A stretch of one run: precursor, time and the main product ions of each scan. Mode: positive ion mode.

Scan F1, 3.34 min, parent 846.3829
mz,intensity
215.1517,224
315.1351,239
316.1419,280
343.1594,582
344.1416,266
371.2239,305
400.2086,246
414.2013,241
428.2120,334
503.2462,412
527.2850,227
630.2640,344
640.2505,234
658.2627,439
743.3603,270
771.3492,521
772.3487,397
846.3776,999

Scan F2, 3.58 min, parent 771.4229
mz,intensity
185.1669,243
213.1583,294
229.1134,258
229.1535,999
239.1755,306
260.0842,232
287.1678,450
300.1985,484
301.1581,269
331.1210,218
367.2010,238
430.1909,521
444.2085,235
444.2436,291
534.0867,235
543.2762,473
544.2772,258
771.4272,379

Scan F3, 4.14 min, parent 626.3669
mz,intensity
86.0973,430
143.1180,181
185.1638,218
199.1792,165
201.1245,280
215.0999,232
215.1389,230
227.1393,163
229.1553,999
230.1557,305
233.1506,278
267.1082,246
277.1102,223
302.1334,383
481.2388,278
543.6564,193
564.7939,163
594.3519,184

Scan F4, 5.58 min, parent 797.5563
mz,intensity
119.0576,51
159.1177,98
273.1801,53
319.2424,85
335.2466,55
337.2543,99
353.2442,65
355.2627,999
355.3110,68
356.2666,354
371.2545,84
372.2609,54
373.2730,623
374.2740,265
375.2773,55
389.2665,141
390.2694,76
391.2823,97

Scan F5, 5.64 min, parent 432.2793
mz,intensity
79.0516,341
105.0749,376
140.8490,341
154.0614,281
174.9917,321
175.1232,326
184.1204,296
185.1348,311
215.1742,382
247.0052,331
249.1561,311
267.1506,376
296.0865,361
305.2063,301
331.2756,291
413.3191,296
428.9047,296
432.2759,999

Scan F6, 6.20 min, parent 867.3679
mz,intensity
203.1034,30
437.1907,83
453.1665,999
454.1696,312
454.2326,45
455.1667,120
456.1730,42

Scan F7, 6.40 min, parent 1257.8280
mz,intensity
437.2653,55
473.2393,999
473.3013,50
474.2433,260
474.2911,35
475.2360,227
476.2430,43
494.3192,39
829.5617,67
865.5327,384
866.5400,165
867.5413,67
868.5313,47

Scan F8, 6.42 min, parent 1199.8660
mz,intensity
371.6941,59
415.1755,54
415.2807,697
416.2887,208
417.2900,69
428.0198,65
433.2909,56
516.3021,80
566.3307,55
688.3525,52
707.2542,64
802.9807,69
805.2580,56
807.5716,999
807.7180,57
808.5795,408
809.5845,228
810.6069,69

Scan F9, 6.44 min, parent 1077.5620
mz,intensity
184.0677,71
186.0770,71
337.1987,67
439.2618,83
444.2336,112
518.3363,68
553.2600,83
567.3333,73
568.2806,67
595.2921,72
663.2809,71
675.4210,72
685.2704,999
686.2741,379
687.2736,188
688.2734,87
882.4473,84
1015.1057,89

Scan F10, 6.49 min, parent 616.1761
mz,intensity
110.0711,61
184.0761,75
287.1590,63
294.9827,99
299.0182,61
360.2331,75
400.2649,66
437.3398,71
473.2000,70
474.1979,103
511.7866,85
522.3864,68
557.1624,202
558.1678,128
559.1679,108
574.2537,72
614.1767,120
616.1769,999

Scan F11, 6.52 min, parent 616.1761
mz,intensity
171.1010,58
184.0683,79
245.2030,57
275.1508,56
282.2706,65
286.0643,67
322.7888,72
337.2690,63
341.0873,56
388.1609,72
485.5681,78
526.5023,59
557.1598,173
557.2419,67
558.1647,121
558.2382,64
613.3210,57
616.1790,999

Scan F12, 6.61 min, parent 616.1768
mz,intensity
111.0901,29
133.1004,28
152.0742,28
166.0962,27
170.1115,29
498.1610,29
500.2368,30
555.1790,38
555.2714,29
555.5450,26
557.1608,251
558.1638,135
558.2423,28
559.1655,43
571.3707,27
614.1761,82
614.2327,27
616.1783,999

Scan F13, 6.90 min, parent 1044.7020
mz,intensity
104.1074,329
184.0733,681
185.0757,287
459.2323,149
496.3384,326
497.3342,167
504.3361,158
518.3225,902
519.3215,171
520.3233,251
522.3572,999
523.3602,290
544.3314,275
545.3414,205
545.3784,145
1041.6584,298
1041.7278,147
1044.7168,203

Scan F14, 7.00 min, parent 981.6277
mz,intensity
78.0870,60
104.1078,214
359.1661,57
403.0016,63
438.2923,77
482.4449,66
485.2631,65
496.3396,92
497.3513,127
522.3557,154
523.3507,73
542.8369,63
544.1391,58
544.3383,999
545.2293,53
545.3375,354
546.3366,132
547.3653,90

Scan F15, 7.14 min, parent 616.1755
mz,intensity
85.0638,84
241.0892,84
273.0800,88
329.1512,72
335.3289,77
349.2296,93
355.3259,82
473.2612,111
499.4051,81
516.1619,73
518.3184,107
523.3358,76
528.2722,76
557.1641,270
558.1639,205
559.1672,80
614.1777,119
616.1732,999

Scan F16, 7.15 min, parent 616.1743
mz,intensity
104.1081,89
119.0141,90
133.0705,109
309.1674,90
313.2739,98
352.2826,98
495.9642,89
522.2590,90
555.1700,175
557.1614,95
557.2327,86
558.1680,166
559.1583,131
559.1912,130
580.0319,92
613.3929,90
614.1788,115
616.1710,999

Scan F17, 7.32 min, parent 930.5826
mz,intensity
159.0781,115
164.9377,117
216.0624,74
341.3034,999
342.2665,98
342.3109,298
343.3191,65
400.3564,74
435.2887,75
466.3267,68
471.2452,87
482.3279,233
482.3741,82
485.1822,87
488.2344,79
493.2325,92
607.1755,120
617.2936,68

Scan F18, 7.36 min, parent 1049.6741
mz,intensity
88.0385,44
106.0524,81
184.0734,262
185.0745,53
341.3043,167
342.3126,91
343.3126,35
421.2686,68
422.2699,45
471.0594,30
508.3021,174
524.3683,999
525.3153,56
525.3716,246
525.4501,43
526.3118,670
527.3141,150

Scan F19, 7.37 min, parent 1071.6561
mz,intensity
106.0509,81
184.0724,132
426.4413,47
461.2628,58
524.3697,133
525.3680,60
526.3157,54
540.8877,43
545.3514,49
545.4325,44
546.3524,999
546.4161,73
547.3541,258
548.2941,885
549.2992,331
549.3518,48
550.3010,58
668.2438,43

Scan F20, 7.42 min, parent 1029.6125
mz,intensity
184.0745,175
462.2716,113
464.3211,105
496.1461,98
504.3076,793
505.3083,299
506.3146,135
511.2383,109
524.3640,124
536.8883,131
544.3376,100
546.3492,501
547.3521,280
548.2947,999
549.2949,327
550.3059,154
552.4011,103
570.2790,180

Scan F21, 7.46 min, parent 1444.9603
mz,intensity
287.8401,88
392.2918,70
464.3084,129
476.3826,81
482.3245,999
483.3283,338
524.3689,172
524.4410,87
524.4836,65
525.3724,70
526.3721,91
546.3514,185
921.7387,65
940.5485,65
963.6401,332
963.7612,108
964.6550,282
1047.7363,65

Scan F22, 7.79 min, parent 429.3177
mz,intensity
91.1190,110
112.9985,134
118.1245,127
122.9650,115
126.0971,93
156.0738,88
165.0895,331
189.1239,96
200.0845,93
225.0950,100
268.0417,96
278.1061,93
298.2762,88
324.3301,133
329.1119,98
358.2287,93
373.2210,112
429.3177,999

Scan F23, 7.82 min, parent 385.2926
mz,intensity
53.9951,141
93.0725,111
95.0873,151
107.0587,102
109.1004,158
123.0776,127
125.0970,96
133.0959,102
151.1492,96
177.1627,96
189.0530,115
191.1084,113
260.1022,125
295.1674,135
321.2299,127
324.3279,362
325.3294,133
385.2918,999

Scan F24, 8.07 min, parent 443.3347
mz,intensity
103.0956,145
113.0958,138
123.0401,138
131.0353,120
132.1024,147
135.1193,109
164.9301,222
169.0115,122
191.1248,129
191.1770,140
197.0789,122
237.1520,116
247.1990,140
301.1499,113
306.0439,111
360.3653,118
397.2958,125
443.3342,999

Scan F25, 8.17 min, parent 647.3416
mz,intensity
156.0191,77
224.0136,133
264.1795,97
264.2751,138
275.1964,89
290.1511,77
341.1786,218
342.1810,209
343.2221,146
344.2273,176
347.1341,86
347.1924,671
348.2025,128
349.2677,88
350.2707,81
380.2390,93
587.2640,81
647.3367,999

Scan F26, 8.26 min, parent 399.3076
mz,intensity
109.0983,165
127.0611,122
148.1218,122
172.0773,157
179.0913,110
191.0754,135
232.2097,120
242.7623,135
255.0488,133
259.7143,114
264.2751,179
265.1597,133
265.2115,153
283.2582,143
297.2941,114
338.3137,124
363.3375,122
399.3083,999

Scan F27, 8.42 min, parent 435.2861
mz,intensity
83.0864,150
106.0470,127
113.0006,999
133.1003,120
152.0815,125
163.0767,152
169.0270,475
191.1796,182
199.9861,161
201.1685,125
208.1296,152
221.1902,143
233.2224,127
239.1427,125
267.1734,148
313.2634,127
323.3850,127
349.1630,148

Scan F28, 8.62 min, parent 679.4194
mz,intensity
126.0595,25
184.0727,34
233.0682,26
255.1318,24
265.0858,23
267.1277,33
277.1463,24
309.1858,23
323.1858,31
325.1865,23
350.2212,25
350.2681,26
357.1506,31
357.2370,22
371.7526,23
589.1364,23
677.4025,38
679.4197,999

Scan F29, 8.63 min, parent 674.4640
mz,intensity
219.1776,162
267.1227,999
268.1278,266
323.1852,931
324.1862,277
349.2136,239
351.2420,139
379.2528,140
415.1765,402
416.1753,272
433.1877,276
471.2354,555
472.2390,137
489.2485,352
527.3019,265
528.3011,151
545.3120,200
583.3515,124

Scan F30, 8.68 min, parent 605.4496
mz,intensity
132.0999,45
179.1735,47
211.1659,48
213.1135,47
227.1363,50
241.9047,47
266.0469,53
279.0082,45
286.0784,51
295.1463,44
323.2133,48
325.2108,999
326.2153,241
327.2314,133
330.2413,50
341.8102,50
428.1799,45
559.3061,48

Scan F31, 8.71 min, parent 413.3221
mz,intensity
93.0718,190
95.1104,106
99.0429,114
100.0405,93
109.1022,117
112.1463,117
132.1045,120
162.0754,102
172.0673,88
187.1512,96
211.2063,102
224.1385,99
225.1485,130
242.2945,90
337.1953,110
355.2923,114
411.2395,88
413.3241,999

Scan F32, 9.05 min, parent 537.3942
mz,intensity
82.9489,151
104.1074,151
124.9349,140
125.0972,123
132.1026,140
163.1152,162
191.7687,140
193.0813,136
283.2620,125
286.3214,143
299.3558,125
303.1510,125
334.2424,145
393.0642,138
489.3085,169
518.7274,136
535.4181,125
537.3931,999

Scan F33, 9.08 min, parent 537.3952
mz,intensity
101.0615,131
116.0729,153
125.0017,131
140.0626,142
193.0843,144
205.1073,151
230.9278,140
253.1388,157
282.2763,160
298.2566,129
298.9677,129
300.9886,146
309.1651,131
334.2865,140
359.2917,157
363.1756,129
379.2411,133
537.3932,999

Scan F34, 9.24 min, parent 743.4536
mz,intensity
89.0608,49
145.0439,54
177.1141,69
187.0786,83
204.0886,120
251.2034,51
264.2668,120
290.0825,75
308.1135,52
378.0801,51
383.2216,999
384.2234,240
385.2230,110
385.2645,58
403.0982,52
605.5375,62
612.6024,54
630.6157,62

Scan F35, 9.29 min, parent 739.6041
mz,intensity
120.0095,45
124.1206,47
126.0570,44
167.0351,55
186.0739,86
191.9996,45
204.0863,83
225.8950,46
264.2673,56
272.0734,60
282.2839,59
290.0869,109
381.2956,999
382.1869,42
382.3008,300
383.3016,120
389.1440,44
438.7877,42

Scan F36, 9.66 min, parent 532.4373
mz,intensity
87.0257,131
89.0076,414
90.0084,94
99.0152,100
113.0597,94
115.0229,430
117.0182,143
121.0328,107
123.0774,115
143.0159,999
161.0264,96
177.1227,102
326.1325,105
329.2143,105
347.2488,99
350.1255,118
403.2021,126
403.2273,104

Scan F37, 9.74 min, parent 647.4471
mz,intensity
86.0991,139
130.0970,137
132.1010,219
234.1518,135
235.1318,154
252.2647,247
264.2677,838
280.1516,182
282.2764,142
347.1653,249
362.1654,217
441.2886,139
534.2960,245
586.4202,172
587.4153,212
589.3707,142
644.4284,141
647.4454,999

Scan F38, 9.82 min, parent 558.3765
mz,intensity
124.1139,166
163.1066,440
190.1210,459
208.1360,370
218.1222,213
236.1258,585
254.1395,720
255.1369,468
303.1556,262
305.1723,234
306.1703,178
386.2341,192
388.2478,999
446.2472,173
447.2614,313
448.2637,559
500.3684,810
558.3731,295

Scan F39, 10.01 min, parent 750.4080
mz,intensity
108.0546,102
175.1341,81
184.0702,149
251.1341,82
287.0889,79
319.8353,91
357.1919,85
363.2471,91
454.9833,87
581.2260,83
605.5426,122
618.1447,81
635.3581,79
709.3794,999
709.4562,90
710.3862,278
711.3857,341
712.3853,226

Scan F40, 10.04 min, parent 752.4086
mz,intensity
143.1042,136
157.1040,136
175.9532,129
190.9054,129
229.7811,153
245.2251,131
309.1368,146
333.1604,146
383.1762,131
387.2885,164
413.2652,157
493.2821,155
709.3807,999
710.3807,579
711.3830,833
712.3856,196
713.3807,230
749.4987,146

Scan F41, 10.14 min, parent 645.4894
mz,intensity
89.0589,117
99.0867,146
131.0378,96
170.0988,99
177.1152,103
206.1102,101
212.2337,110
235.0539,105
235.1299,153
238.1175,99
239.1431,99
281.1378,99
347.7536,98
408.3071,98
445.3711,115
608.4905,105
643.4384,144
645.4906,999

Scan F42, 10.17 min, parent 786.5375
mz,intensity
173.0880,91
175.1312,98
176.0426,84
176.1402,84
184.0731,999
185.0728,90
186.1198,103
215.1452,185
244.1675,95
252.7714,82
271.9616,94
273.1824,88
325.1430,82
387.2410,98
430.1204,90
783.0538,87
784.5615,84
786.5358,113

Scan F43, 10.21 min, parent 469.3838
mz,intensity
95.0869,96
131.0849,96
135.1187,80
191.0334,78
193.0553,80
214.9868,87
247.1230,85
265.1133,87
272.1505,77
277.0586,81
286.3333,74
305.2156,77
403.3874,76
431.2157,98
437.8497,76
445.6919,81
464.2368,102
469.3828,999

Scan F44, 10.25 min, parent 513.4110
mz,intensity
86.0992,42
113.0576,40
125.0833,44
135.1195,39
156.0910,40
179.0751,43
205.0893,47
244.1266,39
251.1208,38
260.0664,44
311.1487,38
343.2219,35
406.3748,38
408.2217,41
429.6661,44
446.3018,50
451.3553,47
513.4109,999

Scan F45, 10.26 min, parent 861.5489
mz,intensity
378.1911,267
415.1714,774
416.1767,257
471.2379,795
472.2369,424
527.3004,999
528.3026,220
529.2980,174
563.2329,278
581.2354,359
582.2399,179
584.3755,192
619.2825,339
637.2963,206
638.2980,287
675.3381,183
731.4083,420
732.4213,336

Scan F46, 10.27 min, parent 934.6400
mz,intensity
415.1722,212
471.2407,999
527.2955,859
528.3039,212
563.2221,256
581.2401,812
582.2515,270
619.2839,242
637.3062,449
638.3159,399
639.4188,239
640.4214,242
675.3484,366
693.3636,713
749.4190,418
750.4307,220
805.4725,360
934.6339,289

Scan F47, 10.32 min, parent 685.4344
mz,intensity
117.0921,202
181.0921,112
186.1208,93
215.1714,94
222.0872,94
241.1576,90
267.1185,94
280.1522,94
325.1466,94
333.1745,84
344.0933,90
348.3097,87
425.1956,99
682.4735,110
683.0336,85
683.3592,107
683.4597,87
685.4297,999

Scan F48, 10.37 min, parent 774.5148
mz,intensity
110.0720,143
117.0897,141
139.0710,112
148.9938,114
186.8208,131
192.0049,120
252.1645,152
283.2578,116
291.2321,120
334.1614,150
353.1971,131
355.0600,120
423.3032,166
519.9308,139
606.1816,131
631.5587,145
770.6858,139
774.5040,999

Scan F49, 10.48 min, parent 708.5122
mz,intensity
115.0769,52
440.2029,77
495.2661,309
496.2710,162
510.2777,50
551.3275,568
552.3355,200
552.3867,77
553.3406,76
607.3915,999
607.4754,59
608.3939,396
609.4018,74
663.4540,804
664.4549,566
664.5488,59
665.4644,162
706.4921,79

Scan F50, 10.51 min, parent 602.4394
mz,intensity
151.0712,92
161.0617,89
177.0121,93
179.0633,101
225.1163,110
271.1135,107
283.0880,93
299.2010,95
309.1682,92
319.1707,102
360.1735,90
361.1248,89
365.1894,99
490.3155,314
491.3130,113
596.4734,99
600.4224,245
602.4378,999

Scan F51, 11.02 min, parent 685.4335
mz,intensity
87.0461,131
156.1357,140
177.1120,120
284.8088,126
303.1361,115
311.1415,124
351.0931,133
389.1709,129
419.1379,117
429.2787,133
430.3172,115
475.3840,165
483.3703,147
657.1654,124
682.4242,117
683.3777,117
683.4403,183
685.4316,999

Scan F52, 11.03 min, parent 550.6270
mz,intensity
179.1069,134
226.2204,140
242.8454,134
247.0172,142
259.9990,162
275.1171,116
289.0784,131
296.3240,127
336.9250,125
345.1995,118
353.1372,122
372.1593,120
385.2827,154
504.3838,136
547.4309,147
547.5146,142
548.9948,147
550.6259,999

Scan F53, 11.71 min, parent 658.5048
mz,intensity
113.0646,154
159.9752,140
198.8839,154
225.0723,145
225.1170,147
226.9460,145
275.1518,150
280.9991,142
372.1676,181
373.2191,152
377.2777,154
432.2374,147
494.2592,159
525.1505,145
544.3624,280
546.3723,176
656.4860,512
658.5015,999

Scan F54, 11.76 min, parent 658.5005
mz,intensity
103.0553,92
124.0874,94
133.0890,107
150.1025,101
161.0650,94
267.1054,95
277.1756,103
291.2292,106
300.8051,95
314.9794,103
434.2458,147
487.0670,92
546.3747,147
547.3850,115
548.3627,97
655.3438,98
656.4987,110
658.5015,999

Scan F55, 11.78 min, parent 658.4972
mz,intensity
80.9475,113
89.0663,101
117.0958,104
123.0395,112
125.1387,116
138.0878,113
180.0762,93
219.9053,98
244.0886,107
343.1777,90
377.1972,90
471.4211,92
525.0957,95
546.3682,238
547.3738,107
569.5026,90
638.6203,163
658.4991,999

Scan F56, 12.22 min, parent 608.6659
mz,intensity
87.0426,125
125.1304,145
182.9588,115
191.0701,119
207.9407,142
234.1009,138
254.2845,108
282.3138,999
284.8197,123
315.3361,119
332.8880,111
361.2228,130
409.6538,113
520.5804,159
522.5780,151
571.4760,110
605.3980,174
608.6679,111

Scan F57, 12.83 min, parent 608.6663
mz,intensity
82.9474,119
90.9786,134
130.0970,130
135.1190,119
163.0752,161
195.1245,132
282.3131,999
283.3151,140
286.3171,127
311.2924,140
316.1759,123
331.0834,134
333.1955,142
343.2202,132
520.5782,163
522.5933,192
539.5883,121
588.1744,140

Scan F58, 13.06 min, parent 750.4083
mz,intensity
115.0813,110
131.0721,133
163.1509,108
216.9309,128
225.0749,146
238.0412,108
243.1255,121
252.9048,103
375.1680,100
407.1438,110
479.1253,100
539.3245,117
574.4271,117
709.3836,999
710.3835,405
711.3773,313
712.3754,226
748.4730,197

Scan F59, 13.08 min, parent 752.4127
mz,intensity
63.9673,110
162.9938,97
218.9203,203
235.1766,110
279.0100,97
284.9650,95
316.1602,98
353.1582,98
436.8724,95
489.1069,97
524.1761,108
709.3818,999
709.4622,165
710.3820,349
711.3850,624
711.9990,118
713.3912,95
749.4819,123

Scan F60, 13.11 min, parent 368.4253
mz,intensity
106.0948,129
107.9704,129
133.0863,135
145.1189,90
148.0865,90
151.1110,123
172.0888,131
200.9923,92
213.1172,94
226.2313,96
242.1479,127
268.2617,116
312.1302,92
313.1812,106
324.3241,131
325.3345,98
326.1494,92
368.4293,999

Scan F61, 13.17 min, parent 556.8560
mz,intensity
89.0660,182
97.0527,197
124.0869,197
140.0875,210
158.9631,345
203.0583,213
216.9219,663
224.0099,191
224.0366,244
226.9523,999
294.9382,324
362.9268,185
364.8872,179
385.1686,191
421.1004,197
422.8931,250
554.5172,210
555.1868,188

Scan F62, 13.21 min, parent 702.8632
mz,intensity
74.0207,83
90.9795,102
124.0890,89
124.9987,96
158.9649,275
178.1221,88
184.0740,999
185.0813,163
216.9172,78
224.0146,171
226.9513,951
294.9414,96
300.9092,77
345.2416,75
362.9248,228
456.9447,83
475.7329,87
670.9168,86

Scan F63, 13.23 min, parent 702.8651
mz,intensity
86.0995,75
133.0962,57
158.9709,56
174.9949,59
184.0732,999
190.1236,61
226.9505,398
294.9802,62
300.1959,66
362.9249,197
417.9642,64
430.9125,133
488.8787,59
498.8923,57
517.9479,94
685.5602,65
699.8870,71
700.4183,69

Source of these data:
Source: Mus musculus
MS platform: maXis
Run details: extract: methanol-water (7:3); genotype: specific pathogen free; material: duodenum tissue; method: C18 reverse phase, ESI positive, maXis impact HD
Title: GF vs. SPF Mouse Duodenum
Keywords: duodenum, bile acid, mice
